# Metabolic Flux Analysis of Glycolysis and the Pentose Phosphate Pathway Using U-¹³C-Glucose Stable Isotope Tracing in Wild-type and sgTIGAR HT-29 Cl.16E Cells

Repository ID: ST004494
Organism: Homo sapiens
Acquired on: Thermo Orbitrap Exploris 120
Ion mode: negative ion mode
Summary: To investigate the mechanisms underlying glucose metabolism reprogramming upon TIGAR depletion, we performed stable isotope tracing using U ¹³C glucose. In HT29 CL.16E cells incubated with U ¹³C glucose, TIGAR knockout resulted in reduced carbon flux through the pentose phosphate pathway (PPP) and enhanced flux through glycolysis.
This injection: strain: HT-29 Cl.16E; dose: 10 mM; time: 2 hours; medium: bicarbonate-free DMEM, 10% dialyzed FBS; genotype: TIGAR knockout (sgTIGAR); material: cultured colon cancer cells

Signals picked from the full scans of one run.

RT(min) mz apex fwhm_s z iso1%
4.30 509.0216 1.7e6 13 - -
4.30 79.5607 1.2e6 4 - -
4.30 716.0209 5.9e5 2 - -
4.30 82.0035 4.9e5 3 - -
4.31 305.0125 1.7e6 9 - -
4.31 272.0186 1.4e6 3 - -
4.31 846.0395 1.5e6 2 1 28
4.31 891.5260 1.2e6 4 - -
4.31 987.0138 5.9e5 2 - -
4.32 928.0429 1.3e6 2 - -
4.32 740.0029 1.2e6 6 - -
4.32 850.5257 7.0e5 3 - -
4.32 178.7610 3.2e5 3 - -
4.33 903.5066 6.1e5 6 - -
4.33 879.5457 5.9e5 2 - -
4.33 447.0348 8.3e5 11 - -
4.34 492.9903 1.8e6 9 - -
4.34 410.9872 1.7e6 14 - -
4.34 469.0512 1.1e6 2 - -
4.34 241.0929 5.6e5 4 - -
4.34 76.2561 5.3e5 2 - -
4.34 1015.0320 4.6e5 5 - -
4.34 985.5105 7.4e5 4 2 186
4.34 606.8410 5.4e5 3 - -
4.34 120.0316 3.4e5 5 - -
4.34 485.0032 1.7e6 8 - -
4.34 850.0231 8.8e5 2 - -
4.34 732.0157 5.4e5 7 - -
4.35 977.0211 5.4e5 4 - -
4.35 821.5042 4.0e5 5 - -
4.35 209.0043 4.2e5 5 - -
4.36 427.0187 1.1e6 7 - -
4.36 862.0037 8.6e5 7 2 82
4.36 328.9843 5.2e5 6 - -
4.36 611.0722 4.2e5 3 - -
4.36 693.0756 2.8e5 2 - -
4.36 342.1122 8.3e5 2 - -
4.36 568.0096 4.8e5 7 - -
4.37 636.0098 5.5e5 2 - -
4.37 896.0216 2.2e5 5 - -
4.37 73.0000 1.9e5 5 - -
4.37 822.0060 1.5e6 14 - -
4.38 345.0155 1.3e6 13 - -
4.38 1026.0097 1.1e6 3 - -
4.38 780.0007 7.6e5 5 - -
4.38 554.0068 5.9e5 9 - -
4.38 1037.9908 5.9e5 3 - -
4.38 483.1330 4.1e5 2 - -
4.38 814.0185 4.0e5 2 - -
4.38 905.0107 3.8e5 5 - -
4.38 320.9969 3.7e5 2 - -
4.38 446.9816 3.2e5 4 - -
4.38 692.9911 2.7e5 3 - -
4.38 308.0309 4.2e5 2 - -
4.38 944.0068 1.3e6 6 - -
4.38 423.1119 1.2e6 3 - -
4.38 944.5084 6.4e5 5 - -
4.38 116.0717 3.0e5 41 - -
4.38 143.0234 2.2e5 2 - -
4.39 933.0288 3.7e5 2 - -
4.39 463.0123 1.9e5 4 - -
4.39 955.9873 6.3e5 2 - -
4.40 112.0516 6.0e5 12 - -
4.40 1038.4923 3.2e5 2 - -
4.40 780.5024 2.9e5 4 - -
4.40 741.0048 2.6e5 5 - -
4.40 1003.0520 2.2e5 2 - -
4.40 891.5257 2.1e5 2 - -
4.40 832.9831 7.3e5 6 2 51
4.40 149.0455 2.8e5 2 - -
4.40 673.0278 2.5e5 2 - -
4.40 997.9923 2.0e5 2 - -
4.41 791.9817 7.6e5 5 - -
4.41 403.0000 6.3e5 13 - -
4.41 112.9225 2.4e5 3 - -
4.41 956.4891 3.1e5 3 - -
4.41 714.9559 1.8e5 2 - -
4.42 873.9846 7.3e5 5 - -
4.42 762.9607 3.6e5 7 - -
4.42 938.0816 2.0e5 4 - -
4.42 390.0005 7.5e5 6 - -
4.42 718.0128 4.1e5 3 - -
4.42 614.9860 3.2e5 4 - -
4.42 874.4862 2.7e5 7 - -
4.42 828.9897 2.6e5 2 - -
4.42 128.0353 2.4e5 2 - -
4.42 800.0153 2.1e5 5 - -
4.43 1008.9693 8.7e5 6 - -
4.43 472.0036 5.8e5 8 - -
4.43 99.0063 4.2e5 8 - -
4.43 992.9950 3.1e5 3 - -
4.43 938.9476 2.8e5 5 - -
4.43 882.4725 2.5e5 2 - -
4.43 529.0698 2.3e5 2 - -
4.43 492.0510 2.1e5 2 - -
4.43 528.9845 2.0e5 2 - -
4.43 201.0255 1.3e6 6 1 13
4.43 926.9669 8.0e5 7 1 32
4.43 914.9864 7.1e5 5 - -
4.43 223.0276 5.0e5 2 - -
4.43 709.9787 4.7e5 4 - -
4.43 792.4833 4.5e5 5 - -
4.43 967.9680 4.4e5 5 2 68
4.43 305.0122 3.3e5 4 - -
4.43 733.0128 2.2e5 3 - -
4.43 680.9575 2.0e5 5 - -
4.43 656.0570 1.8e5 2 - -
4.43 750.9803 6.3e5 6 - -
4.43 918.9795 3.1e5 5 - -
4.43 305.0142 3.0e5 3 - -
4.43 927.4678 2.7e5 4 2 97
4.43 729.9745 2.5e5 3 - -
4.43 1020.9502 2.2e5 4 - -
4.43 447.0666 1.8e5 2 - -
4.44 668.9770 2.6e5 5 - -
4.44 886.4664 2.4e5 3 - -
4.44 934.9538 2.0e5 5 - -
4.44 1032.9310 1.9e5 5 - -
4.44 246.0417 5.4e5 6 - -
4.44 91.0505 5.1e5 22 - -
4.44 803.9622 4.8e5 2 - -
4.44 836.9765 3.9e5 9 - -
4.44 574.0538 2.1e5 4 - -
4.44 979.9485 2.1e5 6 2 68
4.45 143.9914 1.5e6 7 - -
4.45 225.9945 6.3e5 7 - -
4.45 164.0387 5.2e5 8 - -
4.45 130.0874 4.5e5 9 - -
4.45 860.9951 2.5e5 6 - -
4.45 909.9264 2.0e5 3 - -
4.45 721.9589 1.9e5 4 - -
4.45 307.9975 5.6e5 11 - -
4.45 897.9460 2.7e5 4 - -
4.45 922.9729 1.8e5 3 - -
4.46 696.9890 3.9e5 4 - -
4.46 885.9651 3.5e5 6 1 27
4.46 881.9717 2.0e5 6 - -
4.46 844.9640 6.0e5 6 - -
4.46 754.9736 3.9e5 5 1 24
4.46 778.9920 3.1e5 7 - -
4.46 840.9703 2.6e5 5 - -
4.46 856.9442 2.1e5 5 - -
4.47 143.9914 1.6e6 3 - -
4.47 141.0139 4.7e5 3 - -
4.47 590.9676 2.0e5 7 - -
4.47 868.9249 1.8e5 1 - -
4.48 259.0911 2.6e5 5 - -
4.48 249.0163 2.1e5 3 - -
4.48 119.0170 9.2e5 6 - -
4.48 217.0030 5.1e5 60 - -
4.48 161.0455 2.3e5 3 - -
4.49 672.9705 3.7e5 9 1 20
4.49 506.1363 2.4e5 3 - -
4.49 443.1406 2.4e5 2 1 22
4.49 308.0575 2.0e5 2 - -
4.49 335.1477 1.8e5 4 - -
4.50 85.0043 6.1e5 11 - -
4.51 88.0404 3.5e5 5 - -
4.51 76.0311 2.5e5 1 - -
4.52 484.0401 7.7e5 2 - -
4.52 154.9474 7.2e5 3 - -
4.52 648.0463 5.3e5 2 1 18
4.52 172.9579 4.7e5 3 - -
4.52 672.0077 4.6e5 2 - -
4.52 754.0103 3.5e5 2 1 26
4.52 836.0139 3.1e5 2 1 21
4.52 590.0045 3.0e5 2 - -
4.52 730.0493 2.8e5 2 - -
4.52 320.0340 1.0e6 2 1 11
4.52 402.0370 1.0e6 2 1 13
4.52 196.9943 6.6e5 2 - -
4.52 566.0432 6.3e5 2 1 16
4.52 83.0251 2.6e5 4 - -
4.52 851.0245 2.0e5 1 - -
4.52 230.0394 7.6e5 1 - -
4.52 663.0572 3.9e5 2 1 25
4.52 769.0214 2.8e5 2 1 17
4.52 687.0184 2.5e5 2 1 30
4.53 165.0404 1.9e6 2 - -
4.53 221.0307 1.3e6 2 1 8
4.53 238.0309 6.1e5 3 - -
4.53 499.0510 4.8e5 2 - -
4.53 179.0561 4.1e5 6 - -
4.53 784.0327 1.8e5 2 - -
4.53 159.0023 1.7e6 2 - -
4.53 154.9474 1.6e6 2 - -
4.53 196.9943 1.2e6 2 - -
4.53 172.9579 1.1e6 2 - -
4.53 215.0650 1.0e6 2 1 6
4.53 178.9837 8.0e5 2 - -
4.53 280.0286 4.4e5 2 - -
4.53 177.0405 4.4e5 3 - -
4.53 581.0541 4.3e5 2 1 16
4.53 335.0450 4.3e5 2 - -
4.53 417.0480 4.0e5 2 - -
4.53 596.0651 2.8e5 1 - -
4.53 678.0677 2.4e5 2 - -
4.53 298.1296 2.3e5 10 1 25
4.53 129.0194 2.3e5 3 - -
4.53 232.9247 2.3e5 2 - -
